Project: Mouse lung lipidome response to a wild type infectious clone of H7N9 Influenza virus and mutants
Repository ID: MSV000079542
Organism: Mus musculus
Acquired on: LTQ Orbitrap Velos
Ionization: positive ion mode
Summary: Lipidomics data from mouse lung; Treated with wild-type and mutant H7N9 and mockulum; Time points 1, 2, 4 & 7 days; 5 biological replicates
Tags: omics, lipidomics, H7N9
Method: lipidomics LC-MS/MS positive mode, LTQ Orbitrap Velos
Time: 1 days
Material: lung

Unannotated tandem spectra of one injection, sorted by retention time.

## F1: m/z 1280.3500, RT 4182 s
281.0408:51 282.1188:37 282.9962:34 341.0390:30 343.0350:29 355.0400:100 356.0634:64 357.1495:43 429.1104:64 430.1003:59 431.1628:87 503.1447:42 504.1099:47 505.1900:45

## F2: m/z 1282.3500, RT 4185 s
281.0613:43 341.0584:40 355.0061:63 356.1522:83 357.0716:100 430.1933:80 431.1586:79 432.1986:74 433.1178:40 504.2464:44 505.1664:41 507.2208:42 1249.3070:44 1282.3397:74

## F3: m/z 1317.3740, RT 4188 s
715.6589:100 778.6327:55 795.6584:78 811.8931:59 839.7306:47 849.8633:45 920.7841:94 939.8053:64 974.1346:67 1032.9580:46 1071.7471:50 1284.4169:53 1300.5259:49 1301.3977:67

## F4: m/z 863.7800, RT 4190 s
261.1984:28 507.5087:24 525.5267:100 527.5229:24 543.5225:52 563.5446:36 564.5648:37 565.5529:34 577.5565:31 578.5642:26 589.5938:26 590.6362:29 845.8542:24 846.8202:76

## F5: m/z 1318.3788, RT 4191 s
379.2986:27 678.8066:23 681.8342:42 865.7150:51 947.2625:30 974.2128:26 981.8810:28 1188.3652:17 1246.4656:62 1260.2245:35 1271.9832:24 1301.7842:100 1302.4005:32 1303.5261:15

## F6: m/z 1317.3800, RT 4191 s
888.1699:20 1032.1411:28 1150.7628:46 1162.9790:20 1172.6558:46 1245.9321:20 1255.2850:41 1257.5200:63 1263.3998:20 1273.5024:19 1282.4133:29 1285.2148:24 1299.3633:100 1300.1418:87

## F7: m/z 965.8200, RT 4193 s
577.5354:13 604.6296:28 618.4940:11 620.7064:14 652.5262:14 663.4949:13 666.7026:27 905.9332:27 930.1349:17 930.9641:20 947.2263:22 947.9370:100 948.8529:70 949.5194:12

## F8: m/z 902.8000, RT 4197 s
579.6030:10 601.5985:14 602.6000:20 603.5978:28 604.6135:18 605.6022:19 621.6167:12 623.6382:9 645.5555:10 646.5540:9 647.5668:12 884.9161:10 885.8455:100 902.8060:39

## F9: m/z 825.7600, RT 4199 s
523.5555:7 524.5497:23 525.5333:30 526.5503:20 549.6081:12 550.5778:53 551.5681:100 552.5541:84 553.5771:24 554.5871:17 578.5962:21 579.5859:45 580.5773:39 808.8655:16

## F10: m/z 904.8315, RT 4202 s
597.6904:3 599.6000:16 600.5909:10 621.5808:13 622.5634:8 623.6075:4 624.6367:3 625.6112:4 647.5831:25 648.5887:16 649.5765:3 886.9523:3 887.8390:3 904.8291:100

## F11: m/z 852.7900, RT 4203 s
550.5496:27 551.5577:70 552.5579:76 553.5560:49 571.4974:24 577.5756:60 578.5751:84 579.5865:100 580.5791:73 581.5872:49 597.5552:27 599.5427:23 606.6523:17 835.8384:55

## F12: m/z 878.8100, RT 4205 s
576.5275:34 577.5009:57 578.5400:100 579.5704:52 597.6232:26 604.5986:23 605.6063:42 606.5602:54 607.5651:45 621.5188:20 622.4736:23 625.6302:12 860.9077:11 861.8324:57

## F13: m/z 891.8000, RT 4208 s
574.5883:9 575.5169:19 576.5333:30 591.5345:52 592.5275:100 603.6331:12 604.6246:19 617.5920:9 618.6123:18 619.6775:20 620.6074:41 856.7803:30 873.8092:15 874.8923:56

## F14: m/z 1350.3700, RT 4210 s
280.9850:24 295.0161:2 324.9853:13 326.9424:6 340.9568:33 355.0076:72 369.1132:6 415.0153:6 429.0339:100 503.0633:42 577.0810:5 651.1411:2 1316.3721:2 1317.1796:8

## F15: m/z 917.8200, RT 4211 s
575.4769:21 576.5782:13 577.5087:15 601.6057:24 602.5693:39 603.5899:13 604.5552:17 617.6384:47 618.6143:100 619.5507:23 620.6063:30 882.8542:48 899.9235:17 900.8853:71

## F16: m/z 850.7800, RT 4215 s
548.6136:2 549.5828:13 550.5766:32 551.5667:41 552.5786:30 553.6024:30 575.6281:21 576.5858:76 577.5774:100 578.5825:32 579.5901:33 604.5933:6 605.6064:11 833.8333:20

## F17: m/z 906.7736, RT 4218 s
591.5452:13 593.5438:8 601.6791:9 602.6381:5 607.6261:6 615.4955:5 619.5846:5 623.5574:100 624.5708:60 625.5759:39 626.5798:25 633.5629:13 871.8319:6 889.8420:14

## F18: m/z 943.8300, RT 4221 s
575.5674:18 602.1136:22 602.7229:30 615.5721:39 616.6047:43 644.5559:21 645.6106:33 661.7122:38 687.6819:23 885.1495:19 898.8785:30 908.9192:32 925.9022:100 926.7590:21

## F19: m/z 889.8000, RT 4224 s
575.7889:10 576.6463:17 589.6035:44 590.5817:100 591.6844:25 592.5826:62 601.7462:42 602.5786:59 603.6378:11 604.6000:30 618.7454:13 854.7344:14 871.8934:15 872.9113:82

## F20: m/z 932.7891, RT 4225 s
591.6128:9 601.5521:25 603.7412:13 615.5724:24 617.5756:97 619.5920:60 631.6260:11 633.5984:87 635.5785:21 650.6644:11 879.8279:9 897.8251:67 914.8846:15 915.8927:100

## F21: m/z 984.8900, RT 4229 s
601.6296:19 602.5759:26 604.6926:22 701.7153:32 702.7333:32 728.7428:14 922.0032:15 924.9272:27 925.9551:14 927.0880:14 949.0143:22 966.2583:21 967.0951:100 968.1057:36

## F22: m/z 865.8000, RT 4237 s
525.5518:42 527.5468:60 553.5411:30 564.5865:51 565.5771:100 566.5709:73 577.5696:31 578.5743:48 579.5739:55 580.5883:52 590.5809:33 591.5897:74 592.5599:71 848.9379:45

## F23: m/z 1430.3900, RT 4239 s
342.1638:33 343.0454:34 355.0480:59 355.9750:100 357.1635:37 428.9796:18 431.3448:33 432.2264:51 434.1725:49 820.1483:19 852.6421:31 1175.4113:46 1372.5023:35

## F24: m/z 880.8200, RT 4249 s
577.5780:14 578.5718:31 579.5830:80 580.5934:100 581.5574:65 599.5618:39 603.6218:6 604.5579:16 605.5763:43 606.5814:67 607.5454:43 625.5659:22 862.8676:5 863.8290:32

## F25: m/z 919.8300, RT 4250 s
126.0697:30 184.0739:100 217.7499:32 364.0934:34 368.1683:28 412.8869:26 465.4688:26 465.8516:27 595.7877:28 605.4423:29 617.5613:33 623.4978:38 637.5132:64 805.7883:34

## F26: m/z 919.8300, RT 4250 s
578.6821:8 603.5815:5 604.6873:15 618.5764:5 619.5863:11 620.5319:23 623.5332:11 637.6014:13 639.6085:8 663.6996:4 874.7505:4 901.8766:7 902.8293:16 919.8438:100

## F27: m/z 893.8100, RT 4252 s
575.6852:5 576.6179:6 577.6699:29 578.5461:41 592.6139:8 593.5177:29 594.5521:56 602.5768:11 611.5510:6 619.5505:42 620.5737:100 858.8845:23 875.7719:11 876.8059:29

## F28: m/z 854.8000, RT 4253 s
551.5688:7 552.5663:15 553.5630:30 554.5552:35 555.5642:21 573.4037:7 577.5984:9 578.5477:27 579.5516:60 580.5458:100 581.5615:70 582.5737:4 599.5363:29 837.8173:14

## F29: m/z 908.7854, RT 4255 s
575.6362:5 593.5560:35 603.6462:8 604.5851:5 607.5730:5 608.6448:3 617.4890:12 625.5573:100 626.5598:67 627.5453:3 635.5372:33 855.7805:3 873.7871:3 891.8179:10

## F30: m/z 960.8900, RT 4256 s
601.6600:17 603.7928:15 617.5619:59 619.7053:67 633.6241:61 645.4464:23 678.6731:15 704.8024:16 897.9550:20 900.9523:21 916.0221:15 925.9377:52 943.0090:53 943.9406:100

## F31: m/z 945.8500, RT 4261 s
577.6541:22 603.4381:23 604.6486:28 605.7234:14 616.4058:13 618.5994:38 661.8311:14 663.6619:34 688.7190:18 689.6179:30 885.9395:19 900.8627:29 927.8149:100 928.7308:13

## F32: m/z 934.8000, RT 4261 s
493.4051:9 509.4528:8 601.5621:11 617.6406:17 619.5682:100 620.4956:5 621.6459:7 633.6494:11 635.6669:47 652.6469:5 881.8846:6 899.8979:22 916.8451:10 917.8406:44

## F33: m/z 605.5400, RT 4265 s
135.0831:11 149.1062:10 247.2473:24 248.2496:19 265.2523:100 266.2383:79 267.2255:19 321.2826:17 322.2556:16 339.2832:15 340.2953:19 341.2924:10 530.5583:25 531.5546:9

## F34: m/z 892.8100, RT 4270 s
577.5876:25 578.5670:11 579.6529:11 591.5773:32 592.5974:74 593.6045:100 601.6599:4 603.5933:10 604.5884:38 605.5939:45 618.6144:11 619.5724:53 857.7968:9 875.8527:41

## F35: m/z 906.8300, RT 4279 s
602.6016:15 603.5884:48 604.5721:68 605.5775:100 606.5898:89 607.6044:77 608.6216:39 609.6614:23 623.5511:41 625.5635:56 627.5873:22 871.8295:11 888.9058:12 889.8640:86

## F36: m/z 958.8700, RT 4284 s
607.6969:6 608.7543:10 630.6354:5 655.6034:6 656.7039:12 657.6823:15 658.7066:12 659.6797:9 673.6682:6 674.6572:6 677.5987:7 923.9615:6 941.1519:14 941.9318:100

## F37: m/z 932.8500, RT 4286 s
603.6608:8 604.6611:6 605.6329:5 606.7015:8 607.5957:13 608.6051:9 629.6743:9 630.6869:14 631.6199:20 632.6710:16 633.6294:20 897.8406:13 914.8356:16 915.8781:100

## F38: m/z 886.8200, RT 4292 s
565.5403:12 587.5977:36 589.5526:29 600.5634:31 601.5378:99 602.5260:100 603.5504:59 604.5749:68 627.5519:13 628.5887:31 629.5735:61 630.5795:27 868.8932:61 869.8429:88

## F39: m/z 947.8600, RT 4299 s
579.5646:30 601.6614:31 603.5645:54 604.6179:29 605.7441:31 619.6279:57 620.6685:96 632.5608:25 648.6821:100 663.6602:25 667.6708:21 912.7814:36 929.8444:97 930.9398:99

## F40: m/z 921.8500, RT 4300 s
578.6562:10 593.6017:9 605.5105:37 606.6995:49 619.6588:53 620.6498:100 621.5497:35 622.6699:60 639.4669:16 647.7109:9 648.5399:10 886.8302:23 903.8665:29 904.7611:52

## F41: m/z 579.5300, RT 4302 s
123.0904:13 137.0899:15 151.1250:12 165.1740:9 221.2234:11 239.1925:100 240.1802:15 247.2451:7 248.2306:8 249.2563:14 265.2536:30 266.2667:34 267.2626:68 322.3091:7

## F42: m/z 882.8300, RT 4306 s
578.5540:22 579.5603:63 580.5558:100 581.5717:92 582.5817:54 583.5712:37 599.5219:31 601.5923:18 606.6099:20 607.5812:53 608.5786:84 609.6012:56 627.5497:27 865.9021:22

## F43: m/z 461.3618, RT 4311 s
85.1106:28 99.0976:32 113.0919:6 141.0394:73 148.9772:10 155.0926:53 167.0139:4 289.1505:100 303.0897:88 307.1584:44 321.1483:32 442.4723:3 443.3471:23 444.3500:4

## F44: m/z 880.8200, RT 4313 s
551.6073:2 577.6107:22 578.5921:79 579.5757:100 580.5681:50 581.5735:55 582.4365:1 605.6526:19 606.5880:69 607.5898:91 608.6333:2 609.6090:1 863.2004:1 863.8792:14

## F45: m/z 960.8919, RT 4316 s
603.6193:5 604.6467:6 605.6410:6 631.6477:5 632.6272:4 658.6338:4 659.6751:6 660.7295:9 661.7261:12 662.7133:5 663.8204:5 925.8713:27 942.8799:11 943.9015:100

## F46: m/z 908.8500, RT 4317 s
579.7101:9 593.5909:15 603.6616:13 604.6163:18 605.6277:59 606.6326:83 607.6338:100 608.6509:77 609.6318:57 610.6493:12 625.5831:84 627.6064:73 635.6045:19 891.9098:33

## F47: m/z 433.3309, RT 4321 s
85.1114:29 99.0804:17 127.0668:58 141.0694:67 148.9763:18 275.1022:98 289.1324:100 293.1390:32 307.1717:25 318.9274:4 320.9262:24 322.9300:22 415.3573:15 416.3487:5

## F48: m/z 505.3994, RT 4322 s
239.0700:6 283.1128:11 375.3538:9 395.4764:6 417.1498:15 429.3210:7 447.3257:9 459.4420:5 460.3393:11 469.4630:12 486.7802:18 487.5009:100 488.3880:26 496.9240:10

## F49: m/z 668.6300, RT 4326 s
311.2384:5 312.2688:3 369.3219:48 370.3221:100 371.3476:90 517.5455:3 551.4998:4 605.5290:9 615.6722:3 623.4907:9 633.5732:6 650.5583:17 651.6048:20 659.9443:4

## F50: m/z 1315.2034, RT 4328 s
396.6674:11 467.3496:10 585.5915:11 705.9510:9 738.5984:10 777.7509:25 958.8173:10 1037.3900:10 1219.4736:18 1226.3420:17 1237.0219:12 1280.2460:26 1296.4076:13 1297.3428:100

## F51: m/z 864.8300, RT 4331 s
537.6781:34 551.6777:11 563.5870:100 564.6282:30 565.6055:69 577.5688:59 578.6384:9 579.5565:14 590.7625:15 591.6017:89 605.7369:10 829.9460:8 846.7252:18 847.8511:50

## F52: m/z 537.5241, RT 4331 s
127.1526:3 141.0702:5 155.1227:6 169.1463:7 225.2365:17 239.1606:4 281.2095:48 282.0598:14 297.2401:15 479.4681:3 504.0686:30 505.0455:6 520.0649:100 521.2258:17

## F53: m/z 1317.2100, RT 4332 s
714.1021:21 720.6915:16 805.1238:15 885.8109:13 896.7029:17 1117.9399:20 1133.2876:16 1187.4730:17 1236.3730:21 1241.0052:16 1254.1686:18 1261.3042:14 1298.2574:23 1299.4209:100

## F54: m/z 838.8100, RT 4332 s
537.5345:35 538.5606:36 539.5080:38 551.5127:24 563.5981:13 564.5988:44 565.5475:100 579.6172:11 653.5893:22 779.7336:60 780.6798:14 791.6354:21 820.7545:39 821.8424:88

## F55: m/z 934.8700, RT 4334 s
578.5578:16 579.6331:13 604.6191:10 605.6108:35 606.6071:85 607.6000:79 631.6198:21 632.6302:68 633.6370:100 634.6185:67 635.6034:77 660.6188:18 661.6243:21 917.8733:66

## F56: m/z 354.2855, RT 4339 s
103.0974:100 175.0873:69 335.3590:1 336.3841:7 337.2790:30

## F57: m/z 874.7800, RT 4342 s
313.3423:1 573.5565:4 575.5497:100 576.5362:5 577.5598:53 578.5608:2 601.5444:86 602.5045:4 603.5874:31 839.8110:7 856.2340:1 856.8981:2 857.8337:60 858.7401:1

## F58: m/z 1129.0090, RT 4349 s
355.1284:6 549.5479:7 573.6547:20 575.5985:53 577.6172:34 601.6199:20 603.6767:16 827.9052:7 829.8481:39 831.7982:19 855.8524:100 857.8816:14 1111.3698:12 1112.1960:16

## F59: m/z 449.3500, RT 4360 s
86.0902:12 99.0767:19 100.1195:11 141.1113:66 142.1009:58 143.0605:14 289.1520:40 290.1630:91 291.1333:100 308.1838:26 309.1662:37 389.3299:9 431.3655:56 432.2798:9

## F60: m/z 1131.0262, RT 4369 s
549.6399:9 551.6877:8 575.5718:32 577.5917:69 579.4667:5 601.6660:12 603.6775:30 605.6511:7 829.9167:6 831.8641:54 857.8595:100 859.8530:7 1113.2294:13 1114.0115:13
